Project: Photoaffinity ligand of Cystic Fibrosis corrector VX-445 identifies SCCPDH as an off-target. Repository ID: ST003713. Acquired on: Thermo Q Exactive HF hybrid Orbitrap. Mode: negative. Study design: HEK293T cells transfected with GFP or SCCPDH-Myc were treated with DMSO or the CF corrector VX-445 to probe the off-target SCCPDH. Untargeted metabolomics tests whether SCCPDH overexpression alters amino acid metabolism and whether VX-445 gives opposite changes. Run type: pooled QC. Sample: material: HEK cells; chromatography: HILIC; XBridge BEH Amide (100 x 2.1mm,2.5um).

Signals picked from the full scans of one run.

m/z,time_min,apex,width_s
106.041,11.12,5.8e4,2
91.030,11.12,2.9e4,36
178.948,11.12,9.5e4,2
524.940,11.12,3.9e4,62
90.010,11.13,5.7e4,4
173.926,11.13,4.3e4,6
176.960,11.14,5.8e4,10
116.025,11.14,2.8e4,298
226.928,11.15,9.4e4,21
118.966,11.15,9.0e4,2
178.949,11.15,1.2e5,2
564.831,11.15,4.7e4,6
208.917,11.15,4.1e4,17
434.872,11.16,9.5e4,7
310.880,11.16,6.8e4,14
164.927,11.16,4.2e4,18
372.902,11.16,4.2e4,13
440.838,11.16,4.1e4,9
242.944,11.16,4.0e4,18
502.860,11.16,3.2e4,8
118.966,11.17,8.5e4,6
178.948,11.18,9.7e4,2
121.040,11.18,2.9e4,49
174.960,11.18,2.9e4,5
89.024,11.20,2.4e5,4
112.985,11.20,1.8e5,3
107.025,11.20,5.0e4,9
90.010,11.21,5.9e4,12
116.928,11.22,1.0e5,2
89.024,11.24,2.5e5,1
158.978,11.24,6.8e4,5
115.920,11.24,5.1e4,2
100.933,11.24,1.1e5,3
248.910,11.29,3.2e4,84
146.961,11.29,1.9e5,4
338.989,11.29,1.2e5,11
158.978,11.30,7.2e4,2
112.985,11.32,1.8e5,11
96.960,11.33,3.2e4,44
116.928,11.34,2.0e5,10
78.959,11.34,1.9e5,10
107.025,11.34,4.4e4,7
742.071,11.38,3.0e4,9
89.024,11.39,2.3e5,6
191.019,11.39,8.8e4,4
604.072,11.40,1.7e5,6
158.978,11.40,6.5e4,2
112.985,11.42,1.7e5,1
158.978,11.42,6.5e4,2
146.961,11.43,1.4e5,2
116.928,11.44,2.0e5,13
100.933,11.44,8.4e4,2
89.024,11.44,2.2e5,4
100.933,11.46,7.0e4,2
112.985,11.47,1.7e5,4
106.041,11.47,4.8e4,6
109.040,11.47,3.4e4,25
89.024,11.49,2.3e5,2
158.978,11.50,6.1e4,7
89.025,11.52,2.3e5,4
146.961,11.52,1.1e5,3
90.010,11.54,5.5e4,6
107.025,11.55,4.3e4,9
100.933,11.57,8.4e4,4
115.920,11.57,4.4e4,4
146.961,11.59,1.0e5,8
106.041,11.64,6.2e4,11
134.047,11.64,6.2e4,16
158.978,11.65,5.4e4,2
107.025,11.65,4.7e4,6
89.024,11.65,2.3e5,10
116.928,11.67,1.9e5,5
107.025,11.67,4.8e4,7
90.010,11.69,5.5e4,9
104.025,11.70,3.8e4,24
112.985,11.72,1.9e5,11
121.040,11.75,2.8e4,38
109.040,11.76,3.6e4,25
89.024,11.76,2.2e5,4
90.010,11.76,5.3e4,2
158.978,11.78,4.6e4,1
116.928,11.80,1.9e5,8
78.959,11.80,1.8e5,23
191.019,11.80,1.1e5,5
100.933,11.80,8.1e4,3
115.920,11.80,3.9e4,2
144.923,11.80,2.9e4,3
112.985,11.81,2.0e5,4
112.985,11.85,1.8e5,2
90.010,11.85,5.1e4,2
104.025,11.87,4.0e4,8
338.989,11.87,1.2e5,10
146.961,11.88,7.2e4,5
107.025,11.88,4.5e4,7
132.867,11.89,4.5e4,10
191.019,11.90,1.3e5,8
190.928,11.90,4.9e4,10
89.024,11.92,2.4e5,4
90.010,11.92,5.7e4,4
112.985,11.92,2.1e5,7
116.928,11.92,1.8e5,11
91.030,11.92,3.1e4,20
134.047,11.96,6.6e4,11
146.961,11.96,6.1e4,2
107.025,11.96,4.6e4,5
132.867,11.97,4.3e4,1
158.978,11.98,5.2e4,13
190.928,11.98,5.0e4,5
146.961,11.99,6.9e4,7
112.985,12.00,2.0e5,5
78.959,12.00,1.7e5,2
134.047,12.01,7.1e4,10
132.867,12.02,5.6e4,3
121.040,12.03,3.1e4,41
158.978,12.04,5.0e4,6
78.959,12.05,1.7e5,7
191.019,12.05,1.4e5,9
116.928,12.07,1.7e5,6
100.933,12.07,6.0e4,3
115.920,12.07,3.1e4,5
158.978,12.11,4.3e4,4
107.025,12.11,5.0e4,5
112.985,12.12,2.0e5,5
190.928,12.13,5.3e4,8
191.019,12.13,1.4e5,2
191.019,12.16,1.5e5,2
106.041,12.16,7.0e4,18
191.019,12.18,1.5e5,1
116.928,12.19,1.7e5,2
78.959,12.22,1.7e5,5
191.019,12.24,1.6e5,4
547.958,12.24,9.0e4,282
146.961,12.24,5.1e4,7
78.959,12.25,1.7e5,3
190.928,12.25,5.4e4,3
107.025,12.30,4.8e4,13
194.946,12.30,2.9e4,178
191.019,12.31,1.6e5,1
100.933,12.32,4.8e4,2
190.928,12.33,6.0e4,5
89.024,12.34,2.2e5,5
116.928,12.34,1.7e5,3
104.025,12.34,4.2e4,29
100.933,12.35,4.1e4,1
109.040,12.35,3.6e4,25
89.025,12.39,2.1e5,1
191.019,12.39,1.8e5,7
132.867,12.39,5.6e4,13
112.985,12.40,2.0e5,21
190.928,12.40,5.8e4,2
89.024,12.42,2.2e5,4
106.041,12.42,6.6e4,10
100.933,12.43,4.1e4,3
132.867,12.45,5.3e4,2
109.040,12.45,3.3e4,2
106.041,12.49,7.3e4,4
107.025,12.49,5.1e4,16
109.040,12.49,3.8e4,12
190.928,12.50,6.5e4,2
191.019,12.50,1.9e5,9
132.867,12.50,6.9e4,3
190.928,12.51,6.0e4,3
146.938,12.54,4.6e4,34
190.928,12.56,6.1e4,1
191.019,12.61,1.9e5,2
190.928,12.63,6.8e4,2
132.867,12.63,7.3e4,3
107.025,12.63,4.6e4,2
121.040,12.64,3.2e4,15
132.867,12.64,7.0e4,6
146.938,12.64,4.9e4,10
89.024,12.64,2.2e5,17
190.928,12.66,6.6e4,3
132.867,12.67,5.5e4,3
91.030,12.67,3.1e4,44
106.041,12.68,6.6e4,1
116.928,12.69,1.4e5,13
134.047,12.69,7.2e4,10
90.010,12.69,5.8e4,9
112.985,12.70,1.9e5,4
132.867,12.72,6.2e4,1
191.019,12.73,2.0e5,4
104.025,12.73,4.3e4,27
190.928,12.74,6.9e4,6
146.938,12.75,4.6e4,3
132.867,12.75,6.1e4,1
106.041,12.76,4.9e4,6
90.010,12.79,5.3e4,4
109.040,12.79,3.8e4,8
106.041,12.79,6.1e4,4
146.938,12.79,4.6e4,3
107.025,12.80,5.1e4,8
95.025,12.80,3.4e4,93
91.030,12.81,3.0e4,7
116.928,12.82,1.4e5,2
112.985,12.83,2.1e5,10
190.928,12.84,7.1e4,3
106.041,12.84,4.0e4,2
146.938,12.85,4.5e4,3
89.024,12.86,2.3e5,10
116.928,12.88,1.3e5,6
134.047,12.89,7.0e4,6
90.010,12.89,5.6e4,5
190.928,12.89,6.8e4,2
146.938,12.90,4.8e4,1
78.959,12.91,1.5e5,15
146.938,12.92,4.7e4,3
107.025,12.93,4.7e4,5
132.867,12.96,7.5e4,6
107.025,12.96,5.3e4,4
146.961,12.96,4.0e4,27
190.928,12.97,7.2e4,2
116.928,12.98,1.3e5,3
134.047,12.98,7.5e4,3
91.030,12.99,3.0e4,10
112.985,12.99,2.0e5,6
104.025,12.99,4.7e4,28
106.041,13.00,6.3e4,10
191.019,13.01,2.1e5,15
134.047,13.01,7.7e4,2
132.867,13.02,6.0e4,2
146.938,13.02,5.0e4,7
604.907,13.02,5.0e4,144
191.019,13.04,2.1e5,6
190.928,13.04,7.1e4,1
116.928,13.05,1.3e5,4
134.047,13.05,6.6e4,3
132.867,13.06,5.0e4,2
90.010,13.06,5.9e4,7
112.985,13.08,2.1e5,6
89.024,13.08,2.0e5,2
190.928,13.08,7.2e4,3
106.041,13.08,6.7e4,4
89.024,13.11,2.1e5,9
191.019,13.13,2.1e5,4
190.928,13.13,6.7e4,3
132.867,13.13,7.4e4,4
90.010,13.15,5.3e4,2
132.867,13.15,7.1e4,8
112.985,13.16,2.1e5,4
107.025,13.16,5.3e4,14
78.959,13.17,1.5e5,11
106.041,13.17,7.4e4,3
91.030,13.18,3.0e4,11
116.928,13.18,1.2e5,3
134.047,13.19,7.6e4,9
116.928,13.20,1.4e5,5
190.928,13.20,6.8e4,2
112.985,13.21,2.0e5,3
191.019,13.22,2.1e5,3
112.985,13.24,2.1e5,2
90.010,13.25,5.7e4,8
109.040,13.26,4.1e4,25
146.965,13.26,2.8e4,12
190.928,13.27,7.7e4,3
134.047,13.28,6.9e4,4
132.867,13.28,6.7e4,1
191.019,13.29,2.2e5,6
132.867,13.30,7.3e4,2
91.030,13.31,3.0e4,3
112.985,13.31,2.0e5,4
190.928,13.31,6.3e4,2
146.938,13.32,5.2e4,23
116.928,13.33,1.4e5,10
112.985,13.34,2.0e5,1
106.041,13.34,8.6e4,21
107.025,13.34,5.5e4,19
190.928,13.34,7.0e4,3
134.047,13.36,7.2e4,3
89.024,13.36,2.1e5,10
90.010,13.38,5.8e4,8
191.019,13.39,2.2e5,6
190.928,13.39,6.7e4,3
78.959,13.40,1.5e5,14
91.030,13.40,3.0e4,5
89.024,13.42,2.1e5,5
91.030,13.43,2.9e4,3
132.867,13.44,7.0e4,7
134.047,13.45,7.2e4,3
132.867,13.46,7.3e4,3
191.019,13.47,2.3e5,5
89.024,13.47,2.0e5,3
112.985,13.50,2.1e5,9
104.025,13.50,4.3e4,7
90.010,13.51,5.7e4,6
116.928,13.51,1.3e5,6
100.933,13.52,3.3e4,4
191.019,13.52,2.3e5,2
95.025,13.53,3.6e4,46
112.985,13.53,2.1e5,6
121.040,13.53,3.4e4,53
89.024,13.54,2.1e5,13
91.030,13.54,3.1e4,5
576.912,13.54,3.1e4,168
190.928,13.55,6.9e4,19
191.019,13.56,2.4e5,5
91.030,13.57,3.6e4,12
132.867,13.57,7.2e4,4
116.928,13.61,1.2e5,5
134.047,13.61,7.7e4,9
90.010,13.64,5.3e4,2
191.020,13.66,2.3e5,1
146.961,13.67,3.5e4,75
106.041,13.67,6.4e4,10
132.867,13.69,7.5e4,9
134.047,13.70,7.2e4,1
107.025,13.70,4.8e4,3
112.985,13.71,2.0e5,6
146.938,13.72,4.6e4,2
116.928,13.74,1.1e5,5
116.928,13.75,1.1e5,3
106.041,13.77,7.6e4,2
109.040,13.77,4.1e4,27
104.025,13.78,4.6e4,28
112.985,13.78,2.0e5,2
190.928,13.78,6.8e4,6
146.938,13.78,5.1e4,6
132.867,13.79,6.9e4,3
107.025,13.79,5.2e4,9
121.040,13.79,3.3e4,13
132.867,13.81,7.1e4,1
191.019,13.82,2.2e5,2
132.867,13.82,7.4e4,3
106.041,13.83,7.3e4,6
134.047,13.83,6.7e4,1
134.047,13.85,7.6e4,3
116.928,13.86,1.2e5,5
116.928,13.88,1.1e5,5
146.938,13.88,4.7e4,7
132.867,13.88,5.3e4,2
78.959,13.89,1.4e5,6
191.019,13.89,2.1e5,6
106.041,13.91,8.7e4,7
109.040,13.91,4.6e4,11
132.867,13.91,7.1e4,3
91.030,13.91,3.2e4,27
190.928,13.92,6.5e4,6
134.047,13.93,7.0e4,3
112.985,13.93,2.1e5,4
107.025,13.93,5.3e4,5
116.928,13.96,1.1e5,3
89.024,13.96,2.0e5,2
132.867,13.98,7.5e4,3
191.019,13.98,2.1e5,2
116.928,14.00,8.4e4,3
146.965,14.00,3.6e4,25
190.928,14.01,6.7e4,4
132.867,14.02,7.3e4,2
191.019,14.02,2.1e5,2
134.047,14.02,7.6e4,4
89.024,14.04,2.0e5,6
191.019,14.05,2.2e5,2
190.928,14.08,6.7e4,2
121.040,14.08,3.2e4,12
132.867,14.08,7.2e4,3
112.985,14.08,2.2e5,3
107.025,14.08,5.4e4,9
146.938,14.08,4.9e4,18
95.025,14.09,3.6e4,21
116.025,14.09,2.7e4,16
190.928,14.10,6.5e4,2
116.928,14.12,1.1e5,6
191.019,14.12,2.0e5,3
78.959,14.13,1.3e5,4
134.047,14.13,7.8e4,5
190.928,14.14,6.3e4,2
106.041,14.15,8.6e4,13
107.025,14.15,5.8e4,8
109.040,14.16,4.3e4,4
89.024,14.17,2.0e5,8
116.928,14.17,8.3e4,4
132.867,14.17,7.0e4,3
104.025,14.17,4.7e4,20
112.985,14.17,2.1e5,2
191.019,14.19,2.0e5,4
109.040,14.19,4.6e4,20
164.957,14.20,3.5e4,183
191.019,14.21,2.0e5,3
116.928,14.21,7.3e4,2
112.985,14.22,2.1e5,4
132.867,14.22,8.2e4,5
78.959,14.23,1.4e5,18
107.025,14.23,5.5e4,3
95.025,14.23,3.4e4,5
134.047,14.24,7.1e4,3
116.928,14.25,8.5e4,2
191.019,14.26,2.0e5,4
91.030,14.26,3.2e4,3
190.928,14.27,6.6e4,5
90.010,14.27,6.3e4,3
116.928,14.28,1.2e5,4
91.030,14.28,3.0e4,4
132.867,14.30,5.7e4,1
89.024,14.31,2.0e5,3
132.867,14.31,7.1e4,1
174.956,14.32,2.8e5,4
107.025,14.32,5.3e4,3
121.040,14.32,3.6e4,43
89.024,14.34,2.0e5,2
116.928,14.34,8.8e4,4
